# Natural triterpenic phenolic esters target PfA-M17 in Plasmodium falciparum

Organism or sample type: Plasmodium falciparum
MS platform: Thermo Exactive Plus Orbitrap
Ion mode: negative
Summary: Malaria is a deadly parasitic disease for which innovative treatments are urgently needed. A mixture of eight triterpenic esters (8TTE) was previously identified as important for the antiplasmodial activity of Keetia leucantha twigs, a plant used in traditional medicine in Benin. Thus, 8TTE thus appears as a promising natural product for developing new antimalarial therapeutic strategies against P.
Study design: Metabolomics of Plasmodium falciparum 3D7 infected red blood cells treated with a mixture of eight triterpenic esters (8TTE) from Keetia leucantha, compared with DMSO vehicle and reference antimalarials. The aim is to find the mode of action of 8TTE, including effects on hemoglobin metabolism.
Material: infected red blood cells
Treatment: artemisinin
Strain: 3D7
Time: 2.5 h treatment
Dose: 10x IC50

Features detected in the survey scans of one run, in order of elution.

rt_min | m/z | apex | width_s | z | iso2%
1.81 | 96.969 | 4.9e5 | 3 | - | -
1.83 | 305.022 | 4.4e5 | 51 | - | -
1.89 | 174.956 | 4.9e5 | 21 | - | -
1.90 | 96.969 | 4.9e5 | 6 | - | -
1.91 | 116.928 | 1.0e6 | 3 | - | -
1.91 | 168.066 | 4.0e5 | 11 | 1 | -
1.94 | 87.045 | 4.0e6 | 2 | - | -
1.94 | 155.001 | 8.8e5 | 22 | - | -
2.03 | 116.928 | 1.1e6 | 3 | - | -
2.06 | 230.046 | 8.6e5 | 6 | 1 | 4
2.08 | 87.045 | 4.1e6 | 3 | - | -
2.08 | 148.043 | 3.6e6 | 4 | - | -
2.11 | 116.928 | 1.3e6 | 6 | - | -
2.12 | 87.044 | 4.1e6 | 3 | - | -
2.14 | 201.024 | 6.0e5 | 31 | - | -
2.15 | 242.079 | 6.4e5 | 15 | - | -
2.17 | 217.002 | 2.2e6 | 35 | - | -
2.17 | 174.956 | 4.8e5 | 23 | - | -
2.17 | 299.005 | 4.2e5 | 66 | - | -
2.20 | 155.001 | 8.1e5 | 3 | - | -
2.26 | 96.969 | 5.2e5 | 18 | - | -
2.27 | 116.928 | 1.4e6 | 11 | - | -
2.29 | 155.001 | 7.9e5 | 4 | - | -
2.30 | 87.045 | 4.0e6 | 3 | - | -
2.44 | 96.969 | 5.1e5 | 14 | - | -
2.46 | 116.928 | 1.4e6 | 4 | - | -
2.46 | 130.087 | 4.0e5 | 15 | - | -
2.49 | 130.087 | 3.6e6 | 2 | - | -
2.49 | 116.928 | 1.4e6 | 8 | - | -
2.50 | 253.085 | 1.9e6 | 5 | 1 | 4
2.50 | 212.089 | 9.0e5 | 2 | - | -
2.51 | 131.090 | 7.3e5 | 2 | - | -
2.54 | 87.045 | 3.8e6 | 2 | - | -
2.54 | 294.092 | 3.5e5 | 9 | - | -
2.55 | 212.089 | 2.6e6 | 8 | 1 | 1
2.56 | 283.162 | 4.9e5 | 5 | 1 | -
2.59 | 387.116 | 6.6e5 | 32 | 1 | 3
2.60 | 116.928 | 1.3e6 | 3 | - | -
2.61 | 87.045 | 3.8e6 | 2 | - | -
2.63 | 87.044 | 3.8e6 | 2 | - | -
2.64 | 87.045 | 3.6e6 | 2 | - | -
2.68 | 96.969 | 4.9e5 | 19 | - | -
2.70 | 87.045 | 4.0e6 | 15 | - | -
2.77 | 212.089 | 2.5e6 | 9 | 1 | 1
2.77 | 283.162 | 4.2e5 | 5 | 1 | -
2.77 | 226.074 | 3.7e5 | 8 | 1 | 4
2.78 | 116.928 | 1.3e6 | 4 | - | -
2.79 | 180.066 | 2.4e6 | 2 | - | -
2.85 | 262.068 | 7.6e5 | 8 | 1 | -
2.87 | 174.956 | 5.1e5 | 69 | - | -
2.90 | 87.045 | 3.9e6 | 3 | - | -
2.91 | 135.030 | 3.8e5 | 2 | - | -
2.92 | 155.001 | 8.1e5 | 24 | - | -
2.95 | 87.045 | 3.7e6 | 3 | - | -
2.96 | 96.969 | 4.6e5 | 4 | - | -
2.99 | 87.045 | 3.7e6 | 3 | - | -
3.00 | 217.033 | 5.1e5 | 8 | 1 | -
3.01 | 87.044 | 4.0e6 | 4 | - | -
3.01 | 116.928 | 1.3e6 | 9 | - | -
3.02 | 96.969 | 4.9e5 | 12 | - | -
3.07 | 116.928 | 1.3e6 | 4 | - | -
3.08 | 87.045 | 3.9e6 | 4 | - | -
3.09 | 155.001 | 7.9e5 | 3 | - | -
3.09 | 249.977 | 4.6e5 | 113 | - | -
3.09 | 96.969 | 4.5e5 | 3 | - | -
3.13 | 116.928 | 1.3e6 | 10 | - | -
3.14 | 116.928 | 1.3e6 | 2 | - | -
3.17 | 155.001 | 8.6e5 | 12 | - | -
3.21 | 217.002 | 2.3e6 | 65 | - | -
3.22 | 87.045 | 4.0e6 | 5 | - | -
3.31 | 87.045 | 4.1e6 | 3 | - | -
3.36 | 116.928 | 1.2e6 | 3 | - | -
3.38 | 217.002 | 2.4e6 | 21 | - | -
3.43 | 253.085 | 1.5e6 | 10 | 1 | 5
3.43 | 201.024 | 6.4e5 | 90 | - | -
3.44 | 232.974 | 4.0e5 | 110 | - | -
3.50 | 116.928 | 1.1e6 | 9 | - | -
3.50 | 96.969 | 5.1e5 | 21 | - | -
3.52 | 146.045 | 4.9e5 | 3 | - | -
3.54 | 87.045 | 4.1e6 | 12 | - | -
3.59 | 87.045 | 3.8e6 | 2 | - | -
3.62 | 128.035 | 1.8e6 | 4 | - | -
3.63 | 102.056 | 4.0e5 | 6 | - | -
3.64 | 148.049 | 7.0e5 | 3 | - | -
3.65 | 128.035 | 3.6e6 | 3 | - | -
3.65 | 228.048 | 2.0e6 | 24 | 1 | -
3.65 | 96.969 | 3.6e5 | 6 | - | -
3.66 | 160.935 | 5.0e5 | 14 | - | -
3.67 | 174.956 | 3.6e5 | 4 | - | -
3.68 | 116.928 | 1.3e6 | 12 | - | -
3.68 | 102.056 | 5.8e5 | 4 | - | -
3.71 | 102.056 | 7.4e5 | 8 | 1 | -
3.72 | 293.098 | 1.5e6 | 9 | 1 | 2
3.72 | 244.021 | 4.6e5 | 15 | 1 | 2
3.73 | 102.056 | 7.1e5 | 3 | 1 | -
3.74 | 87.045 | 3.4e6 | 4 | 1 | -
3.75 | 331.044 | 3.6e5 | 15 | - | -
3.79 | 337.061 | 5.4e5 | 17 | - | -
3.81 | 87.045 | 3.1e6 | 4 | - | -
3.81 | 141.016 | 2.6e6 | 5 | - | -
3.81 | 244.013 | 4.0e5 | 25 | - | -
3.81 | 174.956 | 4.0e5 | 34 | - | -
3.82 | 102.056 | 4.7e5 | 5 | - | -
3.83 | 168.027 | 8.7e5 | 21 | - | -
3.83 | 155.001 | 5.7e5 | 2 | - | -
3.84 | 116.928 | 9.7e5 | 7 | - | -
3.85 | 160.935 | 4.0e5 | 14 | - | -
3.86 | 87.044 | 3.2e6 | 4 | - | -
3.91 | 87.045 | 3.3e6 | 2 | - | -
3.91 | 250.030 | 4.1e5 | 16 | - | -
3.92 | 96.969 | 4.0e5 | 6 | - | -
3.93 | 87.044 | 3.5e6 | 2 | - | -
3.93 | 116.928 | 8.3e5 | 2 | - | -
3.95 | 87.045 | 3.2e6 | 2 | - | -
3.96 | 155.001 | 7.7e5 | 3 | - | -
3.97 | 87.045 | 3.5e6 | 3 | - | -
4.01 | 155.001 | 8.1e5 | 20 | - | -
4.02 | 132.029 | 6.9e5 | 3 | - | -
4.04 | 137.040 | 4.6e5 | 3 | - | -
4.05 | 87.045 | 3.9e6 | 4 | - | -
4.09 | 87.045 | 3.8e6 | 4 | - | -
4.09 | 96.969 | 4.6e5 | 10 | - | -
4.10 | 137.040 | 1.8e6 | 3 | - | -
4.11 | 146.045 | 3.0e6 | 5 | - | -
4.12 | 87.044 | 3.6e6 | 3 | - | -
4.13 | 137.040 | 2.7e6 | 2 | - | -
4.13 | 88.040 | 5.1e5 | 2 | - | -
4.19 | 219.042 | 5.1e5 | 16 | - | -
4.20 | 287.048 | 8.4e5 | 10 | 1 | 2
4.20 | 292.059 | 6.0e5 | 10 | 1 | -
4.20 | 115.003 | 4.9e5 | 12 | 1 | -
4.21 | 88.040 | 7.9e5 | 7 | 1 | -
4.22 | 214.032 | 1.3e6 | 17 | 1 | 1
4.27 | 87.045 | 3.4e6 | 6 | - | -
4.29 | 87.044 | 3.5e6 | 4 | - | -
4.29 | 137.040 | 2.7e6 | 6 | - | -
4.30 | 88.040 | 4.6e5 | 6 | - | -
4.31 | 141.016 | 3.6e6 | 2 | - | -
4.34 | 87.044 | 3.6e6 | 4 | - | -
4.36 | 116.928 | 7.5e5 | 12 | - | -
4.37 | 174.956 | 3.6e5 | 29 | - | -
4.38 | 87.045 | 3.7e6 | 3 | - | -
4.39 | 96.969 | 4.2e5 | 6 | - | -
4.43 | 87.045 | 3.7e6 | 6 | - | -
4.44 | 116.928 | 7.2e5 | 3 | - | -
4.45 | 87.045 | 3.5e6 | 3 | - | -
4.47 | 155.001 | 8.4e5 | 13 | - | -
4.48 | 132.030 | 2.6e6 | 4 | - | -
4.50 | 96.969 | 4.6e5 | 7 | - | -
4.51 | 87.045 | 3.7e6 | 3 | - | -
4.52 | 116.928 | 7.6e5 | 4 | - | -
4.53 | 87.045 | 3.9e6 | 4 | 1 | -
4.53 | 155.001 | 8.6e5 | 3 | - | -
4.59 | 87.045 | 3.8e6 | 5 | - | -
4.63 | 96.969 | 5.4e5 | 8 | - | -
4.64 | 87.045 | 3.9e6 | 4 | - | -
4.65 | 116.928 | 6.9e5 | 3 | - | -
4.68 | 87.045 | 3.8e6 | 3 | - | -
4.73 | 87.045 | 3.9e6 | 3 | - | -
4.73 | 116.928 | 7.1e5 | 6 | - | -
4.74 | 87.045 | 4.0e6 | 2 | - | -
4.76 | 96.969 | 6.1e5 | 22 | - | -
4.77 | 87.045 | 3.9e6 | 3 | - | -
4.79 | 116.928 | 7.1e5 | 5 | - | -
4.79 | 158.118 | 3.6e5 | 65 | - | -
4.85 | 87.045 | 3.9e6 | 10 | - | -
4.87 | 116.928 | 6.9e5 | 3 | - | -
4.88 | 87.045 | 3.8e6 | 4 | - | -
4.88 | 232.974 | 7.1e5 | 34 | - | -
4.93 | 116.928 | 7.0e5 | 14 | - | -
4.95 | 87.045 | 3.9e6 | 5 | 1 | -
5.04 | 299.005 | 4.4e5 | 103 | - | -
5.10 | 226.144 | 3.7e5 | 143 | - | -
5.10 | 174.956 | 3.6e5 | 57 | - | -
5.12 | 116.928 | 6.3e5 | 3 | - | -
5.21 | 116.928 | 5.9e5 | 3 | - | -
5.26 | 241.011 | 1.5e6 | 11 | 1 | 2
5.38 | 217.002 | 3.0e6 | 151 | 1 | 1
5.38 | 201.024 | 7.7e5 | 145 | 1 | -
5.38 | 158.118 | 4.6e5 | 31 | - | -
5.47 | 223.019 | 8.2e5 | 98 | 1 | 2
5.47 | 116.928 | 6.1e5 | 33 | - | -
5.55 | 418.831 | 4.5e5 | 152 | - | -
5.83 | 116.928 | 5.9e5 | 3 | - | -
5.84 | 232.974 | 2.5e6 | 91 | 1 | 1
5.84 | 249.977 | 7.8e5 | 167 | 1 | -
5.91 | 116.928 | 5.7e5 | 8 | - | -
5.92 | 425.079 | 1.4e6 | 13 | 1 | 8
5.95 | 179.055 | 3.8e5 | 9 | 1 | -
5.97 | 164.071 | 5.2e5 | 3 | - | -
5.98 | 223.019 | 6.4e5 | 73 | - | -
5.99 | 116.928 | 5.7e5 | 4 | - | -
6.04 | 116.928 | 5.3e5 | 11 | - | -
6.06 | 158.118 | 4.4e5 | 3 | - | -
6.07 | 87.045 | 3.2e6 | 4 | - | -
6.09 | 165.074 | 5.9e5 | 10 | 1 | -
6.09 | 246.073 | 4.9e5 | 10 | 1 | -
6.12 | 87.045 | 3.5e6 | 4 | - | -
6.12 | 96.969 | 3.8e5 | 4 | - | -
6.13 | 141.016 | 3.7e6 | 4 | - | -
